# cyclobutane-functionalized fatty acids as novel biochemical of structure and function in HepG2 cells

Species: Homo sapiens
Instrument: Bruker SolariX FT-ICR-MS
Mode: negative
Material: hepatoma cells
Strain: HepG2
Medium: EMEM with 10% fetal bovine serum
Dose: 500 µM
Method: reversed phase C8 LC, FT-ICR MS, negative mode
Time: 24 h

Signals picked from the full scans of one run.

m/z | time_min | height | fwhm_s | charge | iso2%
747.532 | 27.32 | 1.7e5 | 7 | - | -
864.530 | 27.34 | 2.2e5 | 74 | - | -
1499.015 | 27.34 | 1.7e5 | 15 | - | -
1018.709 | 27.40 | 2.6e5 | 10 | 1 | -
821.569 | 27.40 | 1.9e5 | 13 | - | -
671.068 | 27.40 | 1.5e5 | 23 | - | -
838.539 | 27.41 | 1.2e6 | 32 | - | -
706.620 | 27.41 | 1.5e5 | 10 | - | -
856.585 | 27.44 | 9.0e5 | 108 | 1 | -
681.609 | 27.44 | 1.9e5 | 10 | - | -
820.566 | 27.47 | 2.9e5 | 17 | - | -
680.606 | 27.49 | 4.1e5 | 9 | - | -
856.665 | 27.49 | 2.3e5 | 7 | 1 | -
839.542 | 27.50 | 6.8e5 | 43 | - | -
247.522 | 27.55 | 4.7e5 | 8 | - | -
747.532 | 27.55 | 1.7e5 | 51 | - | -
256.195 | 27.56 | 9.2e5 | 7 | 3 | -
840.543 | 27.56 | 1.9e5 | 29 | - | -
1528.060 | 27.58 | 1.6e5 | 20 | - | -
256.529 | 27.59 | 4.6e5 | 4 | - | -
1554.072 | 27.59 | 1.7e5 | 24 | - | -
768.499 | 27.61 | 3.4e5 | 23 | 1 | 25
831.530 | 27.61 | 2.7e5 | 20 | 1 | -
742.558 | 27.61 | 1.9e5 | 22 | - | -
384.286 | 27.62 | 2.6e5 | 22 | 2 | -
1487.018 | 27.62 | 2.1e5 | 22 | - | -
384.273 | 27.62 | 1.7e5 | 20 | 2 | -
1529.064 | 27.62 | 1.4e5 | 12 | - | -
768.537 | 27.64 | 1.9e7 | 22 | 1 | 12
1538.047 | 27.64 | 1.2e6 | 16 | - | -
256.195 | 27.64 | 1.1e6 | 14 | 3 | -
247.522 | 27.64 | 6.5e5 | 12 | - | -
1471.057 | 27.64 | 2.5e5 | 45 | 1 | -
1500.026 | 27.64 | 2.4e5 | 27 | 1 | 55
743.552 | 27.64 | 1.5e5 | 16 | - | -
744.527 | 27.65 | 1.2e6 | 21 | 1 | -
836.521 | 27.65 | 4.0e5 | 41 | 1 | -
769.503 | 27.65 | 1.6e5 | 20 | 1 | -
743.500 | 27.65 | 1.6e5 | 25 | - | -
1512.030 | 27.67 | 9.5e5 | 17 | 1 | 56
742.506 | 27.67 | 7.8e5 | 22 | - | -
1486.014 | 27.67 | 2.6e5 | 17 | - | -
768.489 | 27.67 | 2.3e5 | 40 | - | -
1555.075 | 27.67 | 1.9e5 | 29 | - | -
1539.050 | 27.68 | 1.1e6 | 17 | 1 | 24
769.512 | 27.68 | 2.9e5 | 39 | - | -
768.584 | 27.68 | 2.1e5 | 11 | 1 | -
742.523 | 27.70 | 1.0e7 | 22 | 1 | -
247.523 | 27.70 | 6.6e5 | 8 | 3 | -
810.507 | 27.70 | 1.7e5 | 43 | 1 | -
371.278 | 27.70 | 1.6e5 | 21 | 2 | -
671.068 | 27.71 | 1.4e5 | 75 | - | -
743.509 | 27.72 | 3.8e5 | 22 | 1 | -
792.535 | 27.72 | 3.5e5 | 21 | - | -
836.434 | 27.75 | 1.1e6 | 10 | 1 | -
1489.032 | 27.75 | 2.8e5 | 24 | - | -
1462.024 | 27.75 | 2.3e5 | 11 | 1 | -
805.559 | 27.75 | 1.5e5 | 6 | - | -
796.557 | 27.75 | 1.5e5 | 5 | - | -
694.621 | 27.77 | 8.9e5 | 10 | 1 | -
1516.045 | 27.77 | 1.7e5 | 11 | - | -
793.539 | 27.81 | 2.0e5 | 24 | - | -
802.541 | 27.83 | 6.4e5 | 82 | - | -
1488.027 | 27.83 | 4.1e5 | 17 | - | -
858.590 | 27.89 | 1.9e5 | 67 | - | -
830.571 | 27.90 | 1.2e6 | 108 | - | -
828.557 | 27.92 | 2.2e5 | 17 | - | -
772.560 | 27.93 | 1.4e5 | 34 | - | -
745.518 | 27.95 | 1.8e5 | 11 | - | -
771.556 | 27.98 | 4.3e5 | 30 | - | -
719.508 | 27.99 | 3.1e5 | 21 | - | -
1490.039 | 27.99 | 2.2e5 | 34 | - | -
832.578 | 27.99 | 2.1e5 | 40 | - | -
359.277 | 28.01 | 1.7e5 | 5 | - | -
745.542 | 28.02 | 2.1e6 | 25 | - | -
750.512 | 28.02 | 2.2e5 | 73 | - | -
816.547 | 28.02 | 1.7e5 | 39 | - | -
787.511 | 28.02 | 1.4e5 | 20 | - | -
752.543 | 28.04 | 1.6e5 | 21 | - | -
239.522 | 28.05 | 7.2e5 | 10 | - | -
248.194 | 28.05 | 2.8e5 | 24 | 3 | -
719.502 | 28.05 | 1.9e5 | 27 | - | -
744.538 | 28.07 | 4.8e6 | 23 | - | -
1438.018 | 28.07 | 4.6e5 | 17 | 1 | -
1421.042 | 28.07 | 1.8e5 | 19 | - | -
796.568 | 28.07 | 1.7e5 | 25 | - | -
770.553 | 28.08 | 8.6e5 | 28 | - | -
814.540 | 28.08 | 8.5e5 | 41 | 1 | -
1465.040 | 28.08 | 4.7e5 | 14 | 1 | -
359.277 | 28.08 | 2.0e5 | 15 | 2 | -
718.524 | 28.10 | 1.3e7 | 22 | 1 | 10
776.527 | 28.10 | 1.3e6 | 82 | 1 | 13
239.522 | 28.10 | 7.4e5 | 13 | 3 | -
746.545 | 28.10 | 6.4e5 | 21 | - | -
812.524 | 28.10 | 1.9e5 | 18 | - | -
721.533 | 28.11 | 3.1e5 | 20 | - | -
781.516 | 28.11 | 2.3e5 | 22 | - | -
1464.036 | 28.13 | 3.9e5 | 17 | - | -
803.544 | 28.13 | 3.5e5 | 39 | - | -
718.556 | 28.13 | 2.0e5 | 22 | - | -
1450.018 | 28.14 | 1.8e5 | 26 | - | -
786.508 | 28.17 | 2.8e5 | 22 | - | -
857.653 | 28.17 | 1.6e5 | 45 | - | -
864.463 | 28.22 | 9.9e5 | 9 | 1 | -
778.557 | 28.22 | 1.4e5 | 17 | - | -
831.574 | 28.25 | 6.2e5 | 93 | - | -
828.511 | 28.26 | 2.2e5 | 13 | 1 | -
782.552 | 28.26 | 1.5e5 | 18 | - | -
904.700 | 28.37 | 1.4e5 | 10 | - | -
295.924 | 28.40 | 1.4e5 | 7 | - | -
887.734 | 28.55 | 4.3e5 | 14 | 1 | -
295.924 | 28.56 | 3.4e5 | 14 | 3 | -
887.710 | 28.58 | 6.0e6 | 15 | 1 | 23
892.493 | 28.67 | 2.4e5 | 5 | - | -
899.710 | 28.71 | 1.7e5 | 11 | - | -
831.574 | 28.74 | 3.7e5 | 29 | - | -
802.541 | 28.74 | 3.1e5 | 21 | 1 | -
856.585 | 28.75 | 3.8e5 | 34 | - | -
875.711 | 28.75 | 2.5e5 | 7 | 1 | -
815.543 | 28.78 | 1.6e5 | 30 | - | -
747.549 | 28.80 | 5.3e5 | 27 | - | -
774.511 | 28.80 | 2.9e5 | 21 | 1 | -
776.526 | 28.81 | 6.1e5 | 33 | 1 | -
995.762 | 28.81 | 2.5e5 | 12 | 1 | -
977.751 | 28.81 | 1.9e5 | 15 | - | -
1027.764 | 28.83 | 4.5e5 | 8 | 1 | -
857.589 | 28.83 | 2.1e5 | 24 | - | -
830.570 | 28.86 | 5.5e5 | 22 | - | -
935.685 | 28.87 | 1.4e5 | 7 | - | -
882.599 | 28.89 | 1.7e5 | 15 | - | -
768.537 | 28.89 | 1.6e5 | 33 | - | -
925.724 | 28.93 | 2.4e5 | 11 | - | -
1003.766 | 28.93 | 1.6e5 | 26 | - | -
1029.774 | 28.93 | 1.4e5 | 17 | - | -
926.727 | 28.95 | 2.3e5 | 13 | - | -
920.522 | 28.98 | 2.7e5 | 10 | - | -
899.710 | 28.99 | 2.0e5 | 9 | - | -
901.725 | 29.01 | 6.0e5 | 9 | 1 | -
875.711 | 29.01 | 1.6e5 | 13 | - | -
876.714 | 29.02 | 1.4e5 | 8 | - | -
903.741 | 29.07 | 3.6e5 | 9 | 1 | -
987.713 | 29.08 | 3.7e5 | 8 | 1 | -
961.698 | 29.10 | 2.9e5 | 9 | 1 | -
877.727 | 29.10 | 1.8e5 | 10 | 1 | -
1023.790 | 29.10 | 1.4e5 | 32 | - | -
963.715 | 29.11 | 1.9e5 | 8 | 1 | -
796.557 | 29.13 | 7.6e5 | 38 | - | -
794.532 | 29.13 | 4.2e5 | 40 | 1 | -
264.867 | 29.13 | 3.0e5 | 39 | 3 | -
794.581 | 29.14 | 1.8e5 | 36 | - | -
794.521 | 29.14 | 1.7e5 | 33 | - | -
794.551 | 29.19 | 5.4e6 | 40 | 1 | -
1005.781 | 29.20 | 1.6e5 | 14 | - | -
951.738 | 29.22 | 4.1e5 | 12 | 1 | -
953.753 | 29.23 | 1.1e6 | 9 | 1 | -
797.560 | 29.25 | 1.7e5 | 41 | - | -
927.739 | 29.26 | 6.2e5 | 10 | 1 | -
1013.727 | 29.29 | 2.7e5 | 10 | 1 | -
929.755 | 29.32 | 9.8e5 | 10 | 1 | 24
903.741 | 29.32 | 2.7e5 | 9 | - | -
1015.743 | 29.34 | 5.5e5 | 10 | 1 | -
989.728 | 29.40 | 7.0e5 | 9 | 1 | 42
1017.741 | 29.40 | 2.1e5 | 10 | - | -
979.768 | 29.46 | 9.9e5 | 10 | 1 | -
1005.782 | 29.47 | 1.8e5 | 16 | - | -
982.756 | 29.50 | 1.6e5 | 9 | - | -
327.287 | 29.50 | 1.5e5 | 13 | 3 | -
981.783 | 29.52 | 2.6e6 | 12 | 1 | 30
981.812 | 29.55 | 1.9e5 | 9 | - | -
955.768 | 29.56 | 1.9e6 | 12 | 1 | 25
1041.755 | 29.58 | 1.2e6 | 11 | 1 | 40
958.784 | 29.62 | 1.6e5 | 15 | - | -
1008.769 | 29.73 | 3.6e5 | 16 | - | -
1007.748 | 29.74 | 2.2e5 | 13 | 1 | -
1007.797 | 29.77 | 7.0e6 | 13 | 1 | 25
335.959 | 29.77 | 4.0e5 | 13 | 3 | -
1025.788 | 29.83 | 1.6e5 | 39 | - | -
983.798 | 29.88 | 5.4e5 | 8 | 1 | 36
1021.812 | 29.91 | 1.8e5 | 9 | 1 | -
1024.785 | 29.92 | 1.7e5 | 89 | - | -
981.783 | 29.94 | 1.9e5 | 40 | - | -
1004.612 | 29.97 | 1.6e5 | 9 | - | -
778.531 | 29.97 | 1.4e5 | 5 | - | -
796.552 | 30.01 | 1.4e5 | 7 | - | -
814.540 | 30.09 | 1.7e5 | 121 | - | -
796.569 | 30.13 | 2.6e5 | 30 | 1 | -
772.558 | 30.29 | 2.6e5 | 48 | - | -
770.552 | 30.37 | 1.6e6 | 51 | - | -
771.556 | 30.43 | 9.3e5 | 52 | - | -
774.511 | 30.49 | 2.8e5 | 65 | - | -
770.570 | 30.50 | 1.6e5 | 22 | 1 | -
854.570 | 30.56 | 1.7e5 | 23 | - | -
747.549 | 30.58 | 4.6e5 | 251 | - | -
775.514 | 30.91 | 1.8e5 | 15 | - | -
778.532 | 31.03 | 1.6e5 | 34 | - | -
806.572 | 31.19 | 1.4e5 | 16 | - | -
828.556 | 31.24 | 1.4e5 | 29 | - | -
854.570 | 31.35 | 1.8e5 | 15 | - | -
882.599 | 31.35 | 1.8e5 | 75 | 1 | -
748.552 | 31.49 | 2.4e5 | 46 | - | -
827.083 | 31.79 | 1.6e5 | 30 | - | -
671.068 | 32.36 | 1.4e5 | 130 | - | -
858.589 | 32.56 | 1.5e5 | 9 | - | -
814.540 | 32.62 | 1.5e5 | 65 | - | -
858.589 | 32.77 | 1.5e5 | 10 | - | -
794.552 | 32.89 | 1.5e5 | 17 | - | -
856.585 | 33.16 | 6.7e5 | 657 | - | -
671.068 | 33.25 | 1.5e5 | 47 | - | -
806.572 | 33.28 | 1.5e5 | 20 | - | -
854.570 | 33.39 | 1.4e5 | 28 | - | -
793.515 | 33.40 | 1.5e5 | 22 | - | -
827.083 | 33.85 | 1.5e5 | 45 | - | -
858.590 | 34.13 | 1.5e5 | 12 | - | -
882.599 | 34.37 | 1.7e5 | 92 | - | -
847.560 | 34.66 | 1.7e5 | 137 | - | -
857.653 | 34.90 | 1.7e5 | 30 | - | -
827.083 | 34.93 | 1.5e5 | 46 | - | -
882.599 | 35.00 | 1.4e5 | 22 | - | -
857.588 | 35.05 | 3.7e5 | 263 | - | -
750.512 | 35.30 | 3.0e5 | 78 | - | -
827.083 | 35.32 | 1.6e5 | 20 | - | -
671.068 | 35.42 | 1.4e5 | 19 | - | -
882.599 | 35.44 | 2.0e5 | 29 | - | -
751.515 | 35.48 | 1.5e5 | 31 | - | -
793.516 | 35.59 | 1.5e5 | 112 | - | -
804.546 | 35.68 | 1.4e5 | 7 | - | -
777.529 | 35.73 | 6.0e5 | 719 | - | -
793.516 | 35.85 | 1.8e5 | 7 | - | -
751.515 | 36.15 | 1.4e5 | 66 | - | -
857.653 | 36.41 | 1.4e5 | 48 | - | -
671.068 | 36.59 | 1.7e5 | 12 | - | -
803.544 | 36.62 | 3.5e5 | 229 | 1 | -
830.550 | 36.65 | 1.4e5 | 95 | - | -
806.572 | 36.66 | 1.6e5 | 115 | - | -
776.526 | 36.83 | 1.3e6 | 846 | - | -
774.510 | 37.10 | 1.5e5 | 18 | - | -
857.652 | 37.39 | 1.4e5 | 59 | 1 | -
830.550 | 37.44 | 1.5e5 | 17 | - | -
882.599 | 37.90 | 1.6e5 | 81 | - | -
806.572 | 37.90 | 1.5e5 | 86 | - | -
750.568 | 38.01 | 1.4e5 | 49 | - | -
1421.885 | 38.48 | 1.6e5 | 44 | - | -
857.653 | 38.51 | 1.6e5 | 56 | 1 | -
778.532 | 38.59 | 2.1e5 | 65 | - | -
1369.861 | 38.75 | 1.5e5 | 9 | - | -
1395.871 | 38.86 | 1.7e5 | 65 | - | -
832.576 | 38.90 | 3.2e5 | 16 | - | -
1396.874 | 38.92 | 1.7e5 | 39 | - | -
882.599 | 38.95 | 1.4e5 | 21 | - | -
1421.887 | 38.98 | 1.4e5 | 35 | - | -
844.510 | 39.10 | 1.6e5 | 39 | - | -
1370.866 | 39.44 | 1.7e5 | 21 | - | -
1369.861 | 39.93 | 1.6e5 | 64 | - | -
882.599 | 40.17 | 1.5e5 | 88 | - | -
844.510 | 40.37 | 1.8e5 | 46 | - | -
858.602 | 40.54 | 1.7e5 | 10 | - | -
1425.906 | 40.83 | 1.9e5 | 60 | - | -
847.560 | 40.92 | 1.9e5 | 68 | - | -
671.068 | 40.99 | 1.6e5 | 49 | - | -
1450.919 | 41.11 | 1.6e5 | 38 | - | -
882.600 | 41.47 | 1.4e5 | 12 | - | -
1424.903 | 41.58 | 2.8e5 | 60 | - | -
1423.900 | 41.65 | 3.1e5 | 63 | - | -
1399.893 | 41.71 | 1.8e5 | 63 | - | -
671.068 | 41.75 | 1.5e5 | 13 | - | -
1397.887 | 41.81 | 3.8e5 | 89 | - | -
827.084 | 41.90 | 1.5e5 | 162 | - | -
1398.890 | 41.95 | 2.8e5 | 91 | - | -
671.068 | 42.02 | 1.5e5 | 34 | - | -
882.599 | 42.10 | 1.4e5 | 30 | - | -
1371.876 | 42.13 | 2.4e5 | 49 | - | -
1372.880 | 42.29 | 1.9e5 | 133 | 1 | -
898.555 | 42.73 | 2.0e5 | 11 | - | -
671.068 | 43.51 | 1.6e5 | 46 | - | -
793.516 | 43.51 | 1.4e5 | 4 | - | -
807.575 | 43.70 | 1.7e5 | 43 | - | -
1452.934 | 43.70 | 1.7e5 | 9 | - | -
1426.918 | 43.76 | 1.5e5 | 15 | - | -
854.569 | 43.76 | 1.5e5 | 88 | - | -
1451.929 | 43.94 | 1.4e5 | 31 | - | -
778.532 | 44.15 | 1.5e5 | 62 | - | -
1452.934 | 44.57 | 2.1e5 | 57 | - | -
671.068 | 44.69 | 1.4e5 | 48 | - | -
1451.930 | 44.73 | 2.1e5 | 89 | - | -
1426.918 | 44.96 | 3.3e5 | 110 | - | -
857.653 | 44.99 | 1.9e5 | 37 | - | -
1453.940 | 45.00 | 1.6e5 | 10 | - | -
1401.909 | 45.03 | 1.5e5 | 16 | - | -
1427.921 | 45.12 | 2.2e5 | 69 | - | -
1425.915 | 45.21 | 4.0e5 | 91 | - | -
847.560 | 45.23 | 1.5e5 | 21 | - | -
882.599 | 45.37 | 1.6e5 | 19 | - | -
1401.909 | 45.57 | 1.7e5 | 73 | - | -
807.575 | 45.57 | 1.6e5 | 42 | - | -
1399.903 | 45.79 | 3.2e5 | 59 | 1 | -
827.083 | 46.08 | 1.5e5 | 106 | - | -
858.603 | 46.40 | 1.6e5 | 12 | - | -
858.601 | 46.63 | 1.4e5 | 6 | - | -
898.555 | 46.90 | 1.7e5 | 42 | - | -
671.068 | 47.39 | 1.5e5 | 113 | - | -
807.576 | 47.82 | 1.6e5 | 29 | - | -
844.511 | 47.87 | 1.4e5 | 13 | - | -
1399.902 | 47.97 | 1.7e5 | 74 | - | -
827.084 | 48.21 | 1.6e5 | 37 | - | -
857.653 | 48.21 | 1.6e5 | 77 | - | -
898.554 | 48.29 | 1.7e5 | 24 | - | -
827.084 | 48.84 | 1.6e5 | 32 | - | -
1399.901 | 48.96 | 1.5e5 | 8 | - | -
844.510 | 49.02 | 1.5e5 | 51 | - | -
671.068 | 49.78 | 1.4e5 | 76 | - | -
1453.943 | 49.87 | 1.5e5 | 18 | - | -
1428.934 | 49.97 | 1.6e5 | 33 | - | -
1454.948 | 50.05 | 1.4e5 | 20 | - | -
832.591 | 50.68 | 1.5e5 | 17 | 1 | -
1453.946 | 50.98 | 1.6e5 | 22 | - | -
1427.929 | 50.99 | 2.4e5 | 31 | - | -
804.545 | 51.01 | 1.4e5 | 14 | - | -
899.558 | 51.02 | 2.2e5 | 40 | - | -
1428.932 | 51.13 | 2.5e5 | 34 | - | -
898.555 | 51.16 | 3.4e5 | 22 | - | -
870.525 | 51.17 | 2.1e5 | 34 | 1 | -
856.585 | 51.19 | 6.9e5 | 38 | 1 | -
750.512 | 51.19 | 3.5e5 | 34 | 1 | -
844.510 | 51.19 | 2.3e5 | 36 | - | -
276.875 | 51.19 | 1.4e5 | 40 | - | -
858.655 | 51.20 | 1.9e5 | 33 | - | -
830.571 | 51.25 | 2.4e6 | 45 | - | -
855.573 | 51.25 | 2.5e5 | 37 | - | -
845.514 | 51.25 | 1.5e5 | 22 | - | -
858.602 | 51.26 | 2.8e5 | 35 | 1 | -
878.568 | 51.26 | 2.8e5 | 40 | - | -
882.599 | 51.26 | 1.7e5 | 42 | - | -
832.574 | 51.28 | 3.2e5 | 24 | - | -
774.511 | 51.28 | 1.4e5 | 26 | - | -
832.590 | 51.29 | 3.4e5 | 42 | - | -
874.556 | 51.29 | 2.0e5 | 31 | - | -
802.541 | 51.31 | 1.2e6 | 49 | 1 | -
829.559 | 51.31 | 6.6e5 | 46 | - | -
854.569 | 51.31 | 4.1e5 | 44 | - | -
777.530 | 51.32 | 6.7e5 | 48 | 1 | -
966.538 | 51.34 | 2.2e5 | 24 | 1 | -
831.574 | 51.35 | 1.3e6 | 44 | - | -
776.526 | 51.37 | 1.4e6 | 45 | - | -
803.609 | 51.40 | 1.5e5 | 40 | - | -
828.555 | 51.41 | 1.2e6 | 45 | - | -
879.571 | 51.41 | 1.8e5 | 35 | - | -
830.550 | 51.46 | 2.2e5 | 11 | - | -
857.653 | 51.47 | 3.1e5 | 38 | - | -
806.572 | 51.49 | 1.2e6 | 48 | - | -
833.591 | 51.52 | 2.2e5 | 24 | - | -
750.568 | 51.53 | 4.0e5 | 43 | - | -
807.575 | 51.56 | 6.1e5 | 49 | - | -
827.084 | 51.56 | 2.3e5 | 41 | - | -
749.565 | 51.61 | 8.0e5 | 51 | - | -
808.579 | 51.61 | 2.1e5 | 44 | - | -
747.549 | 51.61 | 1.9e5 | 52 | - | -
830.551 | 51.65 | 1.6e5 | 6 | - | -
981.100 | 51.65 | 1.5e5 | 61 | 1 | -
194.927 | 51.97 | 1.9e5 | 15 | - | -
981.099 | 52.61 | 1.9e5 | 19 | - | -
827.084 | 56.06 | 1.8e5 | 48 | - | -
